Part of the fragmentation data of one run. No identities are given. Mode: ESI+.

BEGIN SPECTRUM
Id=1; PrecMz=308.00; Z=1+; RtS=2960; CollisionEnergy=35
|m/z|I(rel) %|
|---:|---:|
|307.65|100|
|289.79|1|
|272.87|1|
|290.73|1|
|208.23|1|
|279.69|1|
|289.01|1|
|249.04|1|
|185.85|1|
|254.73|1|
|247.98|1|
|239.85|1|
|98.86|1|
|213.76|1|
|137.82|1|
|196.77|1|
|251.84|1|
END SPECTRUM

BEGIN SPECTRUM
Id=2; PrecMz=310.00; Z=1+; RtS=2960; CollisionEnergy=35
|m/z|I(rel) %|
|---:|---:|
|309.67|100|
END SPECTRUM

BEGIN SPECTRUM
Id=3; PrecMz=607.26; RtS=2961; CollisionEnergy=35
|m/z|I(rel) %|
|---:|---:|
|607.01|100|
END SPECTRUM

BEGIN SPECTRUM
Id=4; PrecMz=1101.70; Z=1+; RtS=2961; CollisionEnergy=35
|m/z|I(rel) %|
|---:|---:|
|665.98|100|
|1044.05|68|
|664.94|62|
|1084.30|44|
|893.03|24|
|647.97|15|
|891.93|11|
|647.02|9|
|485.92|8|
|971.23|6|
|484.98|6|
|607.95|4|
|860.08|4|
END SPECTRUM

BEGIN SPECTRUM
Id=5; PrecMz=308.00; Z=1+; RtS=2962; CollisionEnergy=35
|m/z|I(rel) %|
|---:|---:|
|307.61|100|
|289.74|1|
|290.90|1|
|280.23|1|
|266.72|1|
|154.89|1|
|178.82|1|
|241.81|1|
|272.34|1|
END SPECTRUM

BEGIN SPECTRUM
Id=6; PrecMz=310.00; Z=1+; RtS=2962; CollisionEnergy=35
|m/z|I(rel) %|
|---:|---:|
|309.64|100|
|267.75|1|
|281.77|1|
|292.08|1|
|252.13|1|
|300.09|1|
|264.00|1|
|269.88|1|
|292.90|1|
|112.84|1|
|279.09|1|
END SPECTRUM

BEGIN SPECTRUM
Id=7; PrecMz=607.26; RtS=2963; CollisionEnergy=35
|m/z|I(rel) %|
|---:|---:|
|607.04|100|
END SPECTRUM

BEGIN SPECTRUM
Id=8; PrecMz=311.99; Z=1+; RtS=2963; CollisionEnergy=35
|m/z|I(rel) %|
|---:|---:|
|311.66|100|
END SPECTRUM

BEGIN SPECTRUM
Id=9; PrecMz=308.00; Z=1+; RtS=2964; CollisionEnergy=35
|m/z|I(rel) %|
|---:|---:|
|307.62|100|
|265.74|1|
|290.90|1|
|266.80|1|
|219.88|1|
END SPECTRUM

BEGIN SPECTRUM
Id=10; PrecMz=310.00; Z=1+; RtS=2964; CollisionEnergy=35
|m/z|I(rel) %|
|---:|---:|
|309.62|100|
|291.91|1|
|268.86|1|
|292.80|1|
|263.85|1|
|250.80|1|
|288.93|1|
|138.89|1|
|281.70|1|
|282.72|1|
|277.80|1|
|241.73|1|
|253.89|1|
|207.96|1|
END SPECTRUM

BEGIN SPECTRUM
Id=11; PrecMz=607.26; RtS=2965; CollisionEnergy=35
|m/z|I(rel) %|
|---:|---:|
|607.03|100|
END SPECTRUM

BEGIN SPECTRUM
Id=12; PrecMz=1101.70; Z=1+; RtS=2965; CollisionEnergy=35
|m/z|I(rel) %|
|---:|---:|
|665.97|100|
|665.00|58|
|1044.28|53|
|1084.24|46|
|893.20|20|
|647.97|15|
|1043.53|13|
|647.02|11|
|892.17|11|
|485.96|9|
|485.04|7|
|860.19|6|
|971.16|5|
|608.15|5|
|891.54|4|
END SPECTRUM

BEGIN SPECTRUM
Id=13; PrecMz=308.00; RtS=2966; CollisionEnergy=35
|m/z|I(rel) %|
|---:|---:|
|265.73|100|
|290.78|29|
|289.76|20|
|287.01|12|
|266.85|8|
|280.32|5|
|272.84|4|
END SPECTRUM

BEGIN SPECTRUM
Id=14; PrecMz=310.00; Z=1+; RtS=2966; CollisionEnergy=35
|m/z|I(rel) %|
|---:|---:|
|309.63|100|
|291.71|1|
|251.94|1|
|268.81|1|
|283.72|1|
|292.80|1|
|232.00|1|
|263.90|1|
|300.75|1|
|281.82|1|
|254.04|1|
|161.93|1|
|154.84|1|
|198.05|1|
|282.72|1|
|264.83|1|
|167.88|1|
END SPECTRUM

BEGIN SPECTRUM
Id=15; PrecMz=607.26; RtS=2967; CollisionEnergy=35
|m/z|I(rel) %|
|---:|---:|
|606.97|100|
END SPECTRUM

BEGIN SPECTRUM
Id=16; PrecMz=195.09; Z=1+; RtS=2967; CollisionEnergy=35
|m/z|I(rel) %|
|---:|---:|
|194.74|100|
|152.82|1|
|164.89|1|
|120.92|1|
END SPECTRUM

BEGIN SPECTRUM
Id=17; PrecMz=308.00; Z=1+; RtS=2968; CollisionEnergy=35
|m/z|I(rel) %|
|---:|---:|
|307.62|100|
|265.71|1|
|290.79|1|
|266.80|1|
|288.02|1|
|298.75|1|
|296.02|1|
|260.76|1|
END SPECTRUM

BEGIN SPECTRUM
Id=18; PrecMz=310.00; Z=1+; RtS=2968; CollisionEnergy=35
|m/z|I(rel) %|
|---:|---:|
|309.63|100|
|281.73|1|
|291.88|1|
|291.25|1|
|263.80|1|
|292.84|1|
|273.92|1|
|248.78|1|
|289.77|1|
|307.01|1|
|251.91|1|
|110.88|1|
|212.92|1|
|189.79|1|
|242.91|1|
|179.02|1|
|241.77|1|
|180.80|1|
END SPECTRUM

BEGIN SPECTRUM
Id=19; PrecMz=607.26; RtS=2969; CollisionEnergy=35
|m/z|I(rel) %|
|---:|---:|
|607.02|100|
END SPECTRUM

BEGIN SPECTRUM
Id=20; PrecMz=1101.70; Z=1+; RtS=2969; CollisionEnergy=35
|m/z|I(rel) %|
|---:|---:|
|665.97|100|
|1044.03|78|
|664.98|66|
|1084.43|39|
|893.03|22|
|648.01|16|
|646.89|14|
|892.08|12|
|1083.81|9|
|485.95|8|
|484.96|6|
|860.23|6|
|971.17|5|
END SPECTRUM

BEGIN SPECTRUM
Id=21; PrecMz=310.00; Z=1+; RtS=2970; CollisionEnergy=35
|m/z|I(rel) %|
|---:|---:|
|309.63|100|
|267.70|1|
|291.78|1|
|281.79|1|
|268.76|1|
|300.75|1|
|289.03|1|
|292.74|1|
|290.87|1|
|249.79|1|
|150.82|1|
END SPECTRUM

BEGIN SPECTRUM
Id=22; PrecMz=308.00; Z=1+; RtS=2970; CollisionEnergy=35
|m/z|I(rel) %|
|---:|---:|
|307.63|100|
|289.91|1|
|273.11|1|
|249.85|1|
|279.80|1|
|290.87|1|
|215.93|1|
|249.12|1|
|122.96|1|
|247.89|1|
|271.12|1|
|234.76|1|
|272.26|1|
|178.90|1|
|280.75|1|
|278.72|1|
|236.02|1|
|261.86|1|
|192.98|1|
END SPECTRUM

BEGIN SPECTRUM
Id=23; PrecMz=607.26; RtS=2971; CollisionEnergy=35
|m/z|I(rel) %|
|---:|---:|
|607.01|100|
END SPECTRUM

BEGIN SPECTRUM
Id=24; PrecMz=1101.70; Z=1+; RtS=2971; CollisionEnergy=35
|m/z|I(rel) %|
|---:|---:|
|666.08|100|
|665.12|98|
|1044.26|65|
|1084.33|59|
|893.13|26|
|648.10|20|
|1043.60|17|
|892.13|15|
|646.93|13|
|486.01|10|
|607.94|7|
|485.01|6|
|971.12|6|
|859.35|5|
|860.28|5|
|875.09|5|
END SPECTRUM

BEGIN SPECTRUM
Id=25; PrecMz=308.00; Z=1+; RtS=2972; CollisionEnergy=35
|m/z|I(rel) %|
|---:|---:|
|307.67|100|
END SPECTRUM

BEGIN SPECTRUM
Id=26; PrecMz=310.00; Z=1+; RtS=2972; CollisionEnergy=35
|m/z|I(rel) %|
|---:|---:|
|309.62|100|
|292.04|1|
|281.88|1|
|291.08|1|
|263.91|1|
|252.06|1|
|154.80|1|
|280.96|1|
|260.80|1|
|274.13|1|
|264.74|1|
|274.86|1|
|292.99|1|
|213.99|1|
|289.72|1|
END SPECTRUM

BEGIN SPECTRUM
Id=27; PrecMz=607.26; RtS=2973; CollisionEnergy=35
|m/z|I(rel) %|
|---:|---:|
|606.95|100|
END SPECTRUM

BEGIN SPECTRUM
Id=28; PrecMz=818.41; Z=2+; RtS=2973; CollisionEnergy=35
|m/z|I(rel) %|
|---:|---:|
|818.14|100|
|818.77|75|
|809.78|29|
|786.45|20|
|787.33|13|
|810.84|11|
|736.47|9|
|1165.27|4|
|1164.28|3|
|737.27|3|
|471.98|2|
|679.78|2|
|1065.22|2|
|571.09|2|
|1166.40|1|
|1066.29|1|
|1359.34|1|
|744.33|1|
END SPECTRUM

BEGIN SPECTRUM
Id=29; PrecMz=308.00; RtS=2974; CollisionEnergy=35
|m/z|I(rel) %|
|---:|---:|
|307.64|100|
|289.71|1|
|279.89|1|
|271.84|1|
|272.72|1|
|264.02|1|
|222.90|1|
|253.87|1|
|179.79|1|
|247.97|1|
|202.90|1|
|122.85|1|
END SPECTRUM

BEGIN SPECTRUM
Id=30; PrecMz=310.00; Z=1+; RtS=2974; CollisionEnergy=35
|m/z|I(rel) %|
|---:|---:|
|309.64|100|
|292.08|1|
|281.88|1|
|268.77|1|
|292.92|1|
|291.17|1|
|274.19|1|
|264.80|1|
|253.84|1|
|206.82|1|
|282.85|1|
|222.80|1|
|242.98|1|
END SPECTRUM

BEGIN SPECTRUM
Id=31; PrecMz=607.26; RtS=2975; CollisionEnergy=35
|m/z|I(rel) %|
|---:|---:|
|607.03|100|
END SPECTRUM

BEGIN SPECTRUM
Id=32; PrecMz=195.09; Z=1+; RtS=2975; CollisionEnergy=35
|m/z|I(rel) %|
|---:|---:|
|180.96|100|
END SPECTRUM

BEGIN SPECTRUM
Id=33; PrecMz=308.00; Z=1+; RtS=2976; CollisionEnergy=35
|m/z|I(rel) %|
|---:|---:|
|307.61|100|
|289.73|1|
|290.86|1|
|279.74|1|
|266.74|1|
|272.30|1|
|299.32|1|
|297.84|1|
|272.99|1|
|124.91|1|
|243.86|1|
|249.76|1|
|233.95|1|
|276.96|1|
|247.95|1|
|187.11|1|
|262.96|1|
END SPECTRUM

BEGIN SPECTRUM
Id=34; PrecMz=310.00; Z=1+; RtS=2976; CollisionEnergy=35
|m/z|I(rel) %|
|---:|---:|
|309.63|100|
|267.73|1|
|292.01|1|
|268.84|1|
|289.13|1|
|281.91|1|
|299.84|1|
|291.00|1|
|245.84|1|
|251.93|1|
|293.01|1|
END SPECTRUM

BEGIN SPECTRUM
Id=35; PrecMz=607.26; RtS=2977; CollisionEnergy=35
|m/z|I(rel) %|
|---:|---:|
|606.99|100|
END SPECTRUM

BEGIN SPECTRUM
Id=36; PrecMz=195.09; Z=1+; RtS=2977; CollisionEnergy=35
|m/z|I(rel) %|
|---:|---:|
|176.85|100|
|174.20|41|
|152.98|16|
END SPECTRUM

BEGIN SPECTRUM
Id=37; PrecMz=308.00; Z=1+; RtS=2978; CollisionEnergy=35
|m/z|I(rel) %|
|---:|---:|
|307.60|100|
|286.82|1|
|290.19|1|
|291.09|1|
|266.84|1|
|248.86|1|
|248.11|1|
|118.15|1|
|280.73|1|
|243.91|1|
|166.80|1|
|116.86|1|
END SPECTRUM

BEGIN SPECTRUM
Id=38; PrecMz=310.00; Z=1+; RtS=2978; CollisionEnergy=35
|m/z|I(rel) %|
|---:|---:|
|309.67|100|
END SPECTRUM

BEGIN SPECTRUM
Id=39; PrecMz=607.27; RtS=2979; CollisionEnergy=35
|m/z|I(rel) %|
|---:|---:|
|607.01|100|
END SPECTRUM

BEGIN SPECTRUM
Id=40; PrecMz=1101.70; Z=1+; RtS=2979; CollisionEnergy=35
|m/z|I(rel) %|
|---:|---:|
|665.98|100|
|664.96|61|
|1044.09|58|
|1084.24|48|
|893.11|28|
|647.98|18|
|892.15|16|
|646.99|10|
|860.26|8|
|485.95|7|
|484.91|6|
|1043.42|5|
|971.24|4|
END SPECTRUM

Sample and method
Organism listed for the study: Solanum lycopersicum
Acquired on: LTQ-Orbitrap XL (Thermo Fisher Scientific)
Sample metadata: tissue: fruit; dev stage: stage 1 fruit; organism: Solanum lycopersicum; cultivar: Micro-Tom; ecotype: Micro-Tom
Study: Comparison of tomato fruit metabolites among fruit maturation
